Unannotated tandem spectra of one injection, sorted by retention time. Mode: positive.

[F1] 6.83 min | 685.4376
120.9355 -- 2 / 128.9245 -- 1 / 163.9808 -- 2 / 184.8672 -- 1 / 195.0763 -- 1 / 214.9454 -- 1 / 230.0998 -- 1 / 243.1137 -- 2 / 268.9876 -- 1 / 308.2475 -- 1 / 401.1837 -- 1 / 421.1281 -- 2 / 519.2616 -- 2 / 520.2676 -- 1 / 523.4686 -- 1 / 545.4607 -- 1 / 629.5151 -- 1 / 683.5210 -- 1 / 685.4388 -- 100

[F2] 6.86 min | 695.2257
64.9372 -- 4 / 172.9564 -- 4 / 176.0442 -- 3 / 186.9716 -- 4 / 188.9435 -- 3 / 214.9494 -- 3 / 228.9631 -- 7 / 380.2331 -- 3 / 396.9160 -- 4 / 410.2574 -- 3 / 467.8053 -- 5 / 496.3267 -- 3 / 496.8280 -- 3 / 519.2531 -- 5 / 551.4971 -- 6 / 554.3679 -- 4 / 583.3895 -- 4 / 680.7074 -- 5 / 680.9706 -- 8 / 691.5211 -- 7 / 693.4527 -- 3 / 695.2246 -- 100

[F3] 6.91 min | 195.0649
83.0216 -- 4 / 109.0057 -- 4 / 110.0381 -- 24 / 111.0247 -- 5 / 123.0109 -- 11 / 135.0616 -- 3 / 138.0374 -- 100 / 139.0404 -- 5 / 151.0721 -- 2 / 195.0639 -- 25

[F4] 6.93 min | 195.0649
83.0241 -- 7 / 98.0243 -- 4 / 109.0072 -- 2 / 110.0388 -- 13 / 111.0206 -- 3 / 123.0116 -- 11 / 138.0374 -- 100 / 139.0406 -- 7 / 151.0735 -- 4 / 152.0811 -- 2 / 195.0650 -- 20

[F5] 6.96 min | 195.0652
83.0229 -- 3 / 97.0048 -- 3 / 109.0065 -- 7 / 110.0385 -- 31 / 123.0113 -- 14 / 136.0495 -- 3 / 138.0373 -- 100 / 195.0651 -- 25

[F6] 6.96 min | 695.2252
104.9593 -- 2 / 172.9532 -- 3 / 186.9719 -- 3 / 214.9473 -- 3 / 228.9654 -- 3 / 244.9336 -- 3 / 254.9670 -- 3 / 409.2572 -- 4 / 435.2897 -- 2 / 438.2807 -- 2 / 467.3016 -- 3 / 496.3265 -- 2 / 523.4718 -- 2 / 583.3891 -- 4 / 680.4566 -- 3 / 680.7147 -- 5 / 680.9719 -- 4 / 681.2080 -- 2 / 691.9699 -- 3 / 693.4876 -- 3 / 693.5443 -- 2 / 695.2241 -- 100

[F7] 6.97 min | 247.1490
83.0236 -- 14 / 107.0281 -- 14 / 120.0487 -- 5 / 124.0565 -- 100 / 125.0581 -- 8 / 148.0588 -- 24 / 165.0863 -- 8 / 166.9816 -- 5 / 189.0887 -- 4

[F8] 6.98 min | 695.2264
214.9464 -- 4 / 228.9622 -- 3 / 240.9501 -- 2 / 254.9667 -- 2 / 377.9050 -- 2 / 380.2319 -- 3 / 409.2582 -- 2 / 438.2713 -- 2 / 467.3109 -- 3 / 496.3244 -- 2 / 505.3283 -- 2 / 519.2587 -- 2 / 525.8518 -- 2 / 551.5053 -- 2 / 583.3849 -- 2 / 612.4193 -- 2 / 680.4622 -- 4 / 680.7123 -- 4 / 681.2222 -- 4 / 693.3923 -- 3 / 693.4503 -- 2 / 695.2261 -- 100

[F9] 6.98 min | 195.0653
69.0054 -- 4 / 83.0244 -- 5 / 98.0257 -- 5 / 109.0059 -- 4 / 110.0378 -- 20 / 111.0238 -- 3 / 123.0118 -- 16 / 136.0254 -- 2 / 138.0370 -- 100 / 139.0402 -- 3 / 151.0732 -- 4 / 154.0439 -- 2 / 178.0990 -- 2 / 179.1044 -- 3 / 195.0648 -- 17

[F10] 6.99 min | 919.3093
117.0592 -- 2 / 186.9707 -- 2 / 380.2410 -- 2 / 409.2542 -- 2 / 467.8099 -- 2 / 496.3336 -- 2 / 496.8269 -- 3 / 525.3457 -- 2 / 554.8687 -- 2 / 612.4141 -- 2 / 612.9128 -- 2 / 641.9374 -- 2 / 670.9612 -- 2 / 679.4606 -- 2 / 699.9807 -- 2 / 899.6265 -- 4 / 899.9590 -- 9 / 900.2872 -- 4 / 900.6334 -- 2 / 916.3541 -- 2 / 917.6337 -- 2 / 919.3071 -- 100

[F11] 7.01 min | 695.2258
95.0499 -- 2 / 128.9243 -- 2 / 214.9467 -- 3 / 228.9632 -- 5 / 268.9833 -- 2 / 409.2560 -- 2 / 438.2819 -- 2 / 474.3121 -- 2 / 496.3244 -- 5 / 525.3419 -- 3 / 551.4949 -- 2 / 554.3679 -- 2 / 554.8703 -- 3 / 583.8890 -- 3 / 612.4207 -- 3 / 641.9419 -- 2 / 680.4708 -- 3 / 680.7188 -- 4 / 686.7217 -- 2 / 693.3925 -- 2 / 693.4407 -- 2 / 695.2247 -- 100

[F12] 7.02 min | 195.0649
83.0240 -- 5 / 98.0271 -- 6 / 109.0056 -- 6 / 110.0387 -- 20 / 123.0116 -- 9 / 138.0371 -- 100 / 139.0392 -- 4 / 154.0456 -- 3 / 195.0651 -- 33

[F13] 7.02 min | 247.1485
83.0221 -- 5 / 104.9572 -- 4 / 107.0274 -- 3 / 124.0561 -- 100 / 125.0597 -- 8 / 148.0590 -- 26 / 149.0635 -- 3 / 165.0873 -- 11 / 189.0896 -- 5

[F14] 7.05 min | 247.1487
83.0225 -- 4 / 107.0276 -- 8 / 120.0488 -- 5 / 124.0561 -- 100 / 125.0587 -- 7 / 148.0591 -- 10 / 149.0636 -- 4 / 165.0876 -- 12

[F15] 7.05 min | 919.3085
215.1252 -- 2 / 409.2581 -- 4 / 438.2884 -- 3 / 438.7818 -- 2 / 467.2982 -- 2 / 496.3237 -- 2 / 554.3676 -- 2 / 554.8690 -- 2 / 583.3920 -- 3 / 583.8944 -- 2 / 612.4099 -- 2 / 699.4791 -- 2 / 699.9791 -- 3 / 795.5507 -- 2 / 899.6180 -- 6 / 899.9532 -- 7 / 900.2951 -- 6 / 900.6350 -- 4 / 915.5889 -- 2 / 916.3414 -- 3 / 916.5994 -- 3 / 919.3081 -- 100

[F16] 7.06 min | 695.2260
214.9490 -- 2 / 228.9664 -- 1 / 240.9492 -- 2 / 254.9647 -- 2 / 409.2564 -- 2 / 438.7834 -- 2 / 467.3012 -- 2 / 496.8312 -- 1 / 525.3488 -- 2 / 583.3802 -- 2 / 612.4074 -- 1 / 612.9108 -- 2 / 613.4241 -- 1 / 641.4332 -- 2 / 670.4603 -- 2 / 680.4615 -- 2 / 680.7130 -- 4 / 680.9630 -- 3 / 692.4595 -- 2 / 693.3939 -- 2 / 693.4531 -- 2 / 695.2245 -- 100

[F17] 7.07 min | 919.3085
186.0977 -- 1 / 438.2892 -- 2 / 447.2854 -- 1 / 467.3029 -- 4 / 467.8036 -- 2 / 496.3205 -- 3 / 525.3433 -- 3 / 554.3710 -- 2 / 554.8694 -- 2 / 583.3848 -- 3 / 583.8916 -- 1 / 612.4083 -- 2 / 699.4716 -- 2 / 899.6252 -- 7 / 899.9584 -- 6 / 900.2957 -- 5 / 900.6212 -- 4 / 900.9609 -- 2 / 915.5953 -- 2 / 915.8549 -- 1 / 916.1009 -- 2 / 919.3081 -- 100

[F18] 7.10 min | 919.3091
117.0584 -- 3 / 157.0957 -- 3 / 175.1085 -- 1 / 254.9646 -- 2 / 409.2579 -- 3 / 438.2840 -- 4 / 447.2812 -- 2 / 467.3073 -- 2 / 496.3239 -- 4 / 525.3412 -- 3 / 583.3940 -- 2 / 583.8912 -- 2 / 612.9109 -- 2 / 699.4789 -- 2 / 699.9882 -- 2 / 757.5217 -- 1 / 899.6223 -- 3 / 899.9639 -- 8 / 900.2905 -- 3 / 900.6452 -- 1 / 911.6570 -- 1 / 919.3091 -- 100

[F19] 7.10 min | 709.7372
214.9479 -- 6 / 228.9671 -- 4 / 438.2805 -- 6 / 473.9649 -- 3 / 525.3526 -- 6 / 551.3226 -- 4 / 607.3873 -- 5 / 663.4449 -- 3 / 694.9752 -- 28 / 695.2263 -- 51 / 695.4757 -- 51 / 695.7294 -- 23 / 695.9780 -- 12 / 705.9793 -- 10 / 706.2316 -- 45 / 706.4786 -- 30 / 706.7343 -- 26 / 706.9799 -- 15 / 707.1848 -- 4 / 707.2281 -- 4 / 707.4819 -- 5 / 709.7366 -- 100

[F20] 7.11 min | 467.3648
90.9408 -- 4 / 104.9580 -- 8 / 172.9568 -- 3 / 176.0396 -- 4 / 184.8663 -- 11 / 186.9726 -- 4 / 315.1751 -- 5 / 465.2277 -- 3 / 467.3660 -- 100

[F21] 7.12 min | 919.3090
186.1046 -- 2 / 214.9472 -- 2 / 273.1678 -- 2 / 438.2868 -- 1 / 496.3380 -- 2 / 505.3358 -- 2 / 525.3430 -- 2 / 525.8539 -- 2 / 554.3721 -- 2 / 583.8966 -- 2 / 641.9434 -- 1 / 670.4653 -- 1 / 699.9825 -- 1 / 787.0570 -- 1 / 899.6241 -- 3 / 899.9636 -- 5 / 900.2936 -- 4 / 900.6229 -- 2 / 911.6322 -- 1 / 915.6199 -- 1 / 916.3574 -- 2 / 919.3113 -- 100

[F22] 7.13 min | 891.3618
176.0423 -- 1 / 254.9676 -- 1 / 383.2206 -- 1 / 415.1377 -- 5 / 416.1399 -- 1 / 499.1998 -- 1 / 891.3613 -- 100

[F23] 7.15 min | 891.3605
415.1352 -- 4 / 416.1368 -- 1 / 499.1934 -- 2 / 891.3595 -- 100

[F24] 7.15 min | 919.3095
186.1018 -- 1 / 409.2596 -- 2 / 438.7772 -- 2 / 467.2984 -- 3 / 496.3351 -- 1 / 525.3477 -- 2 / 554.3687 -- 4 / 583.9000 -- 1 / 612.4102 -- 2 / 641.4361 -- 2 / 641.9414 -- 2 / 670.4503 -- 1 / 699.9738 -- 1 / 795.5463 -- 1 / 854.5842 -- 1 / 899.6212 -- 4 / 899.9648 -- 6 / 900.3046 -- 4 / 900.6326 -- 3 / 900.9642 -- 1 / 915.8506 -- 2 / 919.3082 -- 100

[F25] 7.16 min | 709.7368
104.9592 -- 4 / 228.9651 -- 5 / 254.9655 -- 3 / 380.2386 -- 3 / 467.3005 -- 3 / 495.2606 -- 4 / 551.3263 -- 3 / 554.3679 -- 4 / 607.3945 -- 4 / 694.9751 -- 35 / 695.2265 -- 47 / 695.4775 -- 33 / 695.7285 -- 19 / 695.9780 -- 6 / 696.2203 -- 4 / 705.9794 -- 7 / 706.2315 -- 34 / 706.4838 -- 31 / 706.7374 -- 19 / 706.9877 -- 7 / 707.4940 -- 4 / 709.7365 -- 100

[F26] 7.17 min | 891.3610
198.9549 -- 1 / 229.1414 -- 1 / 383.2195 -- 1 / 415.1355 -- 6 / 416.1449 -- 1 / 420.9603 -- 1 / 499.2036 -- 2 / 871.5789 -- 1 / 889.3411 -- 1 / 891.3615 -- 100

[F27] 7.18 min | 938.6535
438.2735 -- 7 / 496.3298 -- 4 / 496.8350 -- 5 / 525.3482 -- 5 / 583.3869 -- 4 / 641.4465 -- 5 / 758.0215 -- 3 / 881.8286 -- 6 / 899.9625 -- 4 / 918.6334 -- 4 / 918.9714 -- 58 / 919.3093 -- 100 / 919.6437 -- 61 / 919.9766 -- 35 / 920.3226 -- 12 / 920.6495 -- 3 / 934.3160 -- 4 / 934.6527 -- 14 / 934.9973 -- 7 / 935.3127 -- 4 / 935.6412 -- 4 / 938.6569 -- 90

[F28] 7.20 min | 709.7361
214.9477 -- 4 / 254.9647 -- 4 / 409.2569 -- 3 / 438.2763 -- 3 / 607.3936 -- 4 / 663.4568 -- 4 / 680.4583 -- 4 / 694.9757 -- 46 / 695.2233 -- 51 / 695.4776 -- 47 / 695.7223 -- 23 / 695.9784 -- 12 / 696.2340 -- 5 / 699.4714 -- 3 / 705.9815 -- 6 / 706.2334 -- 32 / 706.4836 -- 32 / 706.7344 -- 26 / 706.9980 -- 6 / 707.2375 -- 9 / 707.4866 -- 4 / 709.7353 -- 100

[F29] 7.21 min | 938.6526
184.8652 -- 4 / 380.2309 -- 4 / 496.3200 -- 5 / 554.3834 -- 4 / 584.3972 -- 6 / 823.3128 -- 4 / 881.3398 -- 4 / 907.6161 -- 4 / 918.9715 -- 69 / 919.3083 -- 92 / 919.5348 -- 6 / 919.6407 -- 74 / 919.9769 -- 41 / 920.3190 -- 24 / 920.6474 -- 5 / 922.6084 -- 4 / 934.3026 -- 6 / 934.6582 -- 12 / 934.9888 -- 12 / 935.6558 -- 6 / 937.1268 -- 5 / 938.6576 -- 100

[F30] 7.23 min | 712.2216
99.0494 -- 2 / 162.0514 -- 2 / 176.0410 -- 4 / 186.9701 -- 3 / 240.9453 -- 2 / 409.2622 -- 3 / 525.8507 -- 4 / 552.3303 -- 2 / 587.5462 -- 3 / 694.9764 -- 42 / 695.2255 -- 58 / 695.4754 -- 45 / 695.7268 -- 29 / 695.9764 -- 12 / 696.2351 -- 7 / 708.9785 -- 4 / 709.2308 -- 16 / 709.4844 -- 69 / 709.7376 -- 100 / 709.9874 -- 99 / 710.2374 -- 53 / 710.4873 -- 31

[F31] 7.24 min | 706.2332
90.9415 -- 8 / 117.0578 -- 8 / 186.1009 -- 8 / 214.9483 -- 18 / 228.9661 -- 8 / 254.9645 -- 13 / 268.9789 -- 12 / 380.2339 -- 8 / 409.2615 -- 11 / 435.2737 -- 9 / 467.3014 -- 11 / 525.8464 -- 10 / 607.3900 -- 10 / 663.4550 -- 12 / 664.4584 -- 10 / 669.4638 -- 11 / 694.9780 -- 35 / 695.2253 -- 30 / 695.4713 -- 29 / 703.3631 -- 9 / 703.5513 -- 12 / 706.2324 -- 100

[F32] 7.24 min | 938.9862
409.2578 -- 5 / 467.2939 -- 6 / 496.3293 -- 4 / 525.3467 -- 6 / 554.3622 -- 5 / 612.4200 -- 5 / 670.4645 -- 4 / 699.9910 -- 5 / 728.5089 -- 4 / 918.9724 -- 88 / 919.3079 -- 95 / 919.6407 -- 72 / 919.8530 -- 4 / 919.9772 -- 46 / 920.3164 -- 21 / 920.6344 -- 12 / 920.9703 -- 4 / 934.6561 -- 5 / 934.9836 -- 6 / 935.3312 -- 8 / 935.6313 -- 5 / 938.9902 -- 100

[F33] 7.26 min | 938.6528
117.0578 -- 3 / 175.1092 -- 4 / 254.9657 -- 3 / 380.7333 -- 3 / 467.3106 -- 4 / 496.3283 -- 4 / 525.8536 -- 4 / 583.3914 -- 3 / 641.4424 -- 3 / 699.4827 -- 3 / 918.9736 -- 71 / 919.1050 -- 4 / 919.3066 -- 100 / 919.6421 -- 78 / 919.9812 -- 38 / 920.3196 -- 17 / 920.6473 -- 8 / 934.3183 -- 4 / 934.6562 -- 8 / 935.0022 -- 5 / 935.3289 -- 4 / 938.6561 -- 68

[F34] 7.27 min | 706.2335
104.9564 -- 5 / 184.8654 -- 5 / 186.9718 -- 5 / 214.9472 -- 7 / 228.9617 -- 5 / 254.9651 -- 8 / 438.2768 -- 7 / 438.7844 -- 5 / 551.3321 -- 7 / 554.3693 -- 6 / 583.3915 -- 7 / 612.9128 -- 8 / 623.4113 -- 6 / 670.4612 -- 5 / 694.9796 -- 26 / 695.2251 -- 27 / 695.4747 -- 17 / 695.7191 -- 7 / 695.9725 -- 5 / 703.5652 -- 7 / 704.5594 -- 5 / 706.2330 -- 100

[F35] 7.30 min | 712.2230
162.0494 -- 2 / 214.9448 -- 2 / 228.9662 -- 2 / 254.9680 -- 3 / 694.9725 -- 40 / 695.2241 -- 58 / 695.4737 -- 42 / 695.7282 -- 27 / 695.9767 -- 16 / 696.2300 -- 6 / 696.4724 -- 2 / 708.9751 -- 6 / 709.2296 -- 13 / 709.4836 -- 82 / 709.7370 -- 100 / 709.9886 -- 97 / 710.0730 -- 5 / 710.2394 -- 61 / 710.4880 -- 27

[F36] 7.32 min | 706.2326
158.9390 -- 9 / 172.9561 -- 11 / 254.9677 -- 15 / 380.2393 -- 9 / 438.2757 -- 9 / 496.8274 -- 8 / 525.3448 -- 10 / 551.3367 -- 8 / 552.3236 -- 7 / 607.3880 -- 11 / 608.3931 -- 9 / 612.9152 -- 8 / 663.4537 -- 15 / 664.4545 -- 9 / 694.9737 -- 44 / 695.2260 -- 43 / 695.4734 -- 19 / 695.7274 -- 8 / 703.4392 -- 16 / 703.5502 -- 16 / 704.2640 -- 8 / 706.2330 -- 100

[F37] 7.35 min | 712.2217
694.9754 -- 33 / 695.2253 -- 47 / 695.4758 -- 35 / 695.7258 -- 23 / 695.9760 -- 11 / 696.2278 -- 5 / 708.9817 -- 4 / 709.1708 -- 4 / 709.2251 -- 7 / 709.4850 -- 60 / 709.6031 -- 2 / 709.7350 -- 100 / 709.9870 -- 78 / 710.0828 -- 3 / 710.2366 -- 41 / 710.4849 -- 19

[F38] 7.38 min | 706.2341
175.1070 -- 7 / 186.9734 -- 8 / 228.9613 -- 11 / 254.9645 -- 7 / 438.2867 -- 12 / 467.3003 -- 7 / 495.2632 -- 8 / 525.3446 -- 12 / 551.3174 -- 11 / 554.3643 -- 7 / 607.3918 -- 10 / 612.4056 -- 10 / 663.4490 -- 10 / 670.9634 -- 9 / 679.4705 -- 7 / 694.9789 -- 35 / 695.2239 -- 38 / 695.4823 -- 29 / 702.4335 -- 13 / 703.4491 -- 23 / 704.4420 -- 12 / 706.2330 -- 100

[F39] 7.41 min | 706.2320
172.9535 -- 9 / 186.9718 -- 8 / 240.9479 -- 8 / 254.9640 -- 17 / 438.2818 -- 10 / 467.2987 -- 8 / 467.8105 -- 8 / 496.3242 -- 7 / 525.8508 -- 9 / 551.3237 -- 15 / 583.3931 -- 9 / 607.3896 -- 15 / 663.4562 -- 17 / 694.9778 -- 20 / 695.2249 -- 35 / 695.4702 -- 28 / 695.7169 -- 8 / 702.4276 -- 19 / 702.7271 -- 12 / 703.4470 -- 32 / 704.4494 -- 17 / 706.2291 -- 100

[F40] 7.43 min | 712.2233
214.9489 -- 2 / 228.9669 -- 3 / 254.9644 -- 2 / 694.9731 -- 27 / 695.2245 -- 39 / 695.4755 -- 43 / 695.7289 -- 28 / 695.9753 -- 14 / 696.2304 -- 4 / 708.9807 -- 9 / 709.2292 -- 12 / 709.4850 -- 66 / 709.7347 -- 100 / 709.9852 -- 83 / 710.0731 -- 2 / 710.2381 -- 39 / 710.4882 -- 22

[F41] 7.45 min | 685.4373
104.9589 -- 1 / 172.9560 -- 1 / 174.9238 -- 1 / 176.0400 -- 1 / 186.9733 -- 1 / 210.0323 -- 1 / 214.9476 -- 1 / 228.9640 -- 1 / 300.0473 -- 1 / 519.2582 -- 1 / 685.4363 -- 100

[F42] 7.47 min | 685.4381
104.9597 -- 1 / 162.0248 -- 1 / 172.9547 -- 1 / 176.0428 -- 1 / 184.8653 -- 1 / 186.9698 -- 1 / 200.9297 -- 1 / 214.9468 -- 1 / 228.9640 -- 1 / 519.2592 -- 2 / 683.3466 -- 1 / 683.4273 -- 1 / 685.4373 -- 100

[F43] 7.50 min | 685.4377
172.9534 -- 1 / 176.0419 -- 1 / 186.9708 -- 1 / 214.9467 -- 1 / 228.9621 -- 1 / 240.9464 -- 1 / 254.9646 -- 1 / 268.9827 -- 1 / 519.2540 -- 1 / 520.2578 -- 1 / 685.4369 -- 100

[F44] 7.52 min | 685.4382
64.9385 -- 1 / 104.9579 -- 1 / 172.9535 -- 1 / 176.0429 -- 1 / 184.8671 -- 1 / 186.9722 -- 1 / 519.2608 -- 2 / 520.2688 -- 1 / 685.4384 -- 100

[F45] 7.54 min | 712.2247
694.9755 -- 34 / 695.2246 -- 42 / 695.4755 -- 35 / 695.7260 -- 22 / 695.9765 -- 11 / 696.2260 -- 4 / 696.4754 -- 2 / 708.9840 -- 7 / 709.2355 -- 8 / 709.4854 -- 70 / 709.7356 -- 100 / 709.8900 -- 2 / 709.9873 -- 84 / 710.2380 -- 50 / 710.4882 -- 26

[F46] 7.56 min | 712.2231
228.9635 -- 2 / 240.9478 -- 2 / 497.2734 -- 7 / 694.9730 -- 35 / 695.2239 -- 46 / 695.4769 -- 39 / 695.7260 -- 23 / 695.9734 -- 12 / 696.2269 -- 5 / 708.9797 -- 9 / 709.2288 -- 12 / 709.4834 -- 74 / 709.7355 -- 100 / 709.9863 -- 81 / 710.2355 -- 54 / 710.4875 -- 20

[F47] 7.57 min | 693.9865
186.0998 -- 62 / 214.9474 -- 49 / 228.9638 -- 45 / 380.2374 -- 90 / 409.2584 -- 86 / 415.9365 -- 48 / 438.2775 -- 65 / 447.2852 -- 56 / 467.2979 -- 69 / 496.8265 -- 55 / 525.3481 -- 99 / 525.8470 -- 48 / 554.3691 -- 100 / 583.3884 -- 86 / 583.8944 -- 66 / 612.4142 -- 63 / 641.4306 -- 79 / 670.4534 -- 62 / 671.4594 -- 43 / 679.4518 -- 64 / 680.4604 -- 63 / 691.4700 -- 44

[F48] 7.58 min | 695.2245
104.9580 -- 1 / 214.9468 -- 1 / 254.9654 -- 1 / 342.2035 -- 1 / 351.2122 -- 1 / 380.2370 -- 1 / 409.2567 -- 2 / 438.2885 -- 1 / 467.3012 -- 1 / 467.8036 -- 1 / 468.3051 -- 1 / 473.9739 -- 1 / 496.3238 -- 2 / 525.3466 -- 1 / 554.3714 -- 2 / 583.3956 -- 2 / 612.4155 -- 1 / 642.4345 -- 1 / 692.8604 -- 1 / 693.3708 -- 1 / 693.4731 -- 1 / 695.2235 -- 100

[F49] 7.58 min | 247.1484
83.0245 -- 3 / 107.0268 -- 9 / 124.0558 -- 100 / 148.0593 -- 21 / 165.0854 -- 12 / 176.9904 -- 5

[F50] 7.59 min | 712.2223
497.2796 -- 3 / 694.9718 -- 29 / 695.2227 -- 44 / 695.4757 -- 38 / 695.7241 -- 24 / 695.9744 -- 9 / 696.2242 -- 5 / 708.9783 -- 6 / 709.2311 -- 9 / 709.4826 -- 61 / 709.7337 -- 100 / 709.9850 -- 80 / 710.0768 -- 3 / 710.2355 -- 43 / 710.4858 -- 22

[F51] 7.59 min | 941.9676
240.9513 -- 2 / 254.9640 -- 4 / 850.3182 -- 2 / 899.9531 -- 2 / 907.3597 -- 3 / 918.9711 -- 66 / 919.3057 -- 78 / 919.6424 -- 81 / 919.9727 -- 43 / 920.3111 -- 28 / 920.6432 -- 5 / 920.9716 -- 2 / 937.9788 -- 5 / 938.3187 -- 57 / 938.5403 -- 2 / 938.6530 -- 100 / 938.9108 -- 3 / 938.9886 -- 73 / 939.3188 -- 47 / 939.6547 -- 19 / 939.9852 -- 9 / 940.3105 -- 5

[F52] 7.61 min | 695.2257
186.9711 -- 1 / 254.9628 -- 1 / 313.1859 -- 1 / 409.2574 -- 3 / 435.2734 -- 1 / 447.2857 -- 1 / 454.9584 -- 2 / 467.2992 -- 2 / 496.3278 -- 2 / 496.8307 -- 1 / 525.3430 -- 2 / 551.3633 -- 1 / 554.3663 -- 1 / 554.8624 -- 1 / 583.3873 -- 2 / 583.8860 -- 1 / 612.4149 -- 1 / 621.4147 -- 1 / 641.4380 -- 1 / 692.4639 -- 1 / 692.8727 -- 1 / 695.2262 -- 100

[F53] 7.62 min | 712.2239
694.9734 -- 28 / 695.2252 -- 42 / 695.4777 -- 34 / 695.7278 -- 19 / 695.9756 -- 9 / 696.2309 -- 4 / 708.9838 -- 5 / 709.2337 -- 10 / 709.4852 -- 64 / 709.7347 -- 100 / 709.9870 -- 76 / 710.0715 -- 3 / 710.1765 -- 2 / 710.2363 -- 46 / 710.4875 -- 19

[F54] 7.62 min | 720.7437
104.9590 -- 6 / 186.9720 -- 7 / 214.9458 -- 7 / 254.9668 -- 5 / 268.9808 -- 5 / 497.2761 -- 9 / 519.2574 -- 12 / 685.4401 -- 100 / 702.2288 -- 5 / 705.9806 -- 6 / 706.2301 -- 13 / 706.4879 -- 9 / 706.7473 -- 7 / 709.4842 -- 18 / 709.7333 -- 20 / 709.9839 -- 10 / 717.2267 -- 8 / 717.4434 -- 7 / 717.4819 -- 6 / 718.6754 -- 5 / 719.0804 -- 6 / 720.7413 -- 59

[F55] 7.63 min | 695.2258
172.9554 -- 1 / 186.1048 -- 1 / 214.9478 -- 1 / 254.9622 -- 1 / 380.2322 -- 1 / 389.2486 -- 1 / 409.2607 -- 2 / 435.2783 -- 2 / 438.2826 -- 2 / 438.7822 -- 1 / 467.3048 -- 2 / 496.3249 -- 2 / 496.8269 -- 1 / 525.3433 -- 1 / 554.3674 -- 1 / 583.3906 -- 2 / 612.4082 -- 1 / 612.9075 -- 1 / 670.4608 -- 1 / 670.9567 -- 1 / 693.4069 -- 1 / 695.2249 -- 100

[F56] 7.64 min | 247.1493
83.0244 -- 5 / 107.0272 -- 6 / 124.0558 -- 100 / 125.0593 -- 8 / 148.0590 -- 25 / 165.0887 -- 11

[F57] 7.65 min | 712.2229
694.9759 -- 31 / 695.2272 -- 44 / 695.4763 -- 37 / 695.7282 -- 22 / 695.9765 -- 9 / 696.2287 -- 3 / 708.9781 -- 5 / 709.2294 -- 11 / 709.4850 -- 68 / 709.7362 -- 100 / 709.8628 -- 2 / 709.9877 -- 86 / 710.0886 -- 3 / 710.2382 -- 53 / 710.4880 -- 19

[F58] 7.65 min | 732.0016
172.9556 -- 13 / 268.9841 -- 7 / 438.2803 -- 8 / 519.2557 -- 14 / 686.4424 -- 10 / 687.4440 -- 42 / 688.4554 -- 14 / 694.9706 -- 54 / 695.2216 -- 100 / 695.4752 -- 75 / 695.7276 -- 29 / 695.9816 -- 17 / 696.4824 -- 11 / 709.4856 -- 17 / 709.7346 -- 44 / 709.9861 -- 32 / 710.2427 -- 19 / 717.2281 -- 8 / 720.7421 -- 21 / 728.5236 -- 8 / 730.4869 -- 8 / 731.9980 -- 85

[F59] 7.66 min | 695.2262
254.9676 -- 1 / 351.2087 -- 1 / 380.2359 -- 1 / 389.2379 -- 1 / 409.2596 -- 1 / 416.2662 -- 1 / 438.2878 -- 2 / 467.3022 -- 2 / 496.3268 -- 1 / 496.8296 -- 1 / 505.3419 -- 1 / 525.3480 -- 2 / 554.3627 -- 2 / 554.8701 -- 1 / 563.3781 -- 1 / 583.3903 -- 1 / 612.4092 -- 2 / 641.4423 -- 1 / 670.4529 -- 1 / 692.4696 -- 1 / 692.6705 -- 1 / 695.2254 -- 100

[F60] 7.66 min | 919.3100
380.2339 -- 1 / 409.2611 -- 2 / 438.2832 -- 1 / 438.7818 -- 2 / 467.3067 -- 4 / 496.3236 -- 1 / 525.3492 -- 4 / 525.8501 -- 2 / 554.3698 -- 2 / 554.8737 -- 2 / 583.3915 -- 3 / 612.4169 -- 2 / 612.9135 -- 1 / 641.4371 -- 2 / 670.9583 -- 1 / 699.9758 -- 1 / 757.5191 -- 2 / 882.0983 -- 2 / 899.6367 -- 2 / 899.9547 -- 2 / 916.0975 -- 1 / 919.3094 -- 100

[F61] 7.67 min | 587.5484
64.9371 -- 1 / 104.9588 -- 5 / 148.8958 -- 1 / 158.9386 -- 1 / 166.9834 -- 2 / 172.9540 -- 2 / 175.0046 -- 1 / 177.0444 -- 2 / 184.8647 -- 1 / 186.9708 -- 2 / 210.0274 -- 1 / 240.9482 -- 2 / 254.9673 -- 2 / 301.1564 -- 1 / 371.1490 -- 2 / 514.4445 -- 1 / 519.2596 -- 29 / 520.2646 -- 9 / 521.2581 -- 2 / 585.4830 -- 1 / 585.5296 -- 1 / 587.5485 -- 100

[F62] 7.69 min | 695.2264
104.9597 -- 1 / 172.9557 -- 1 / 254.9660 -- 1 / 371.2296 -- 1 / 380.2367 -- 2 / 409.2622 -- 3 / 438.2800 -- 2 / 447.2849 -- 1 / 467.3030 -- 1 / 468.3053 -- 1 / 496.3279 -- 2 / 525.3513 -- 1 / 554.3743 -- 2 / 583.3893 -- 1 / 629.3737 -- 1 / 641.4362 -- 1 / 641.9388 -- 1 / 679.4553 -- 1 / 680.4688 -- 1 / 692.6661 -- 1 / 693.5361 -- 1 / 695.2266 -- 100

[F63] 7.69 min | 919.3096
117.0579 -- 1 / 186.1015 -- 2 / 254.9690 -- 1 / 409.2582 -- 2 / 438.2808 -- 2 / 447.2885 -- 1 / 467.3036 -- 3 / 496.3255 -- 3 / 496.8315 -- 2 / 525.3467 -- 1 / 554.3642 -- 2 / 554.8672 -- 2 / 583.3961 -- 1 / 583.8975 -- 2 / 612.4104 -- 2 / 641.4373 -- 2 / 670.4563 -- 2 / 699.4877 -- 2 / 853.5987 -- 2 / 881.6018 -- 1 / 881.8508 -- 1 / 919.3095 -- 100

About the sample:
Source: Paenibacillus
Mass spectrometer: impact HD
Preparation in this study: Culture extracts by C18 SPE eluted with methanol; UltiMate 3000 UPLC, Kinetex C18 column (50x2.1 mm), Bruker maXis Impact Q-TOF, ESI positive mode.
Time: 48 h
Material: bacterial culture extract
Treatment: coffee extract
Medium: BHI
Project: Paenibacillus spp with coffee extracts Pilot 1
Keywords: Paenibacillus, Coffee
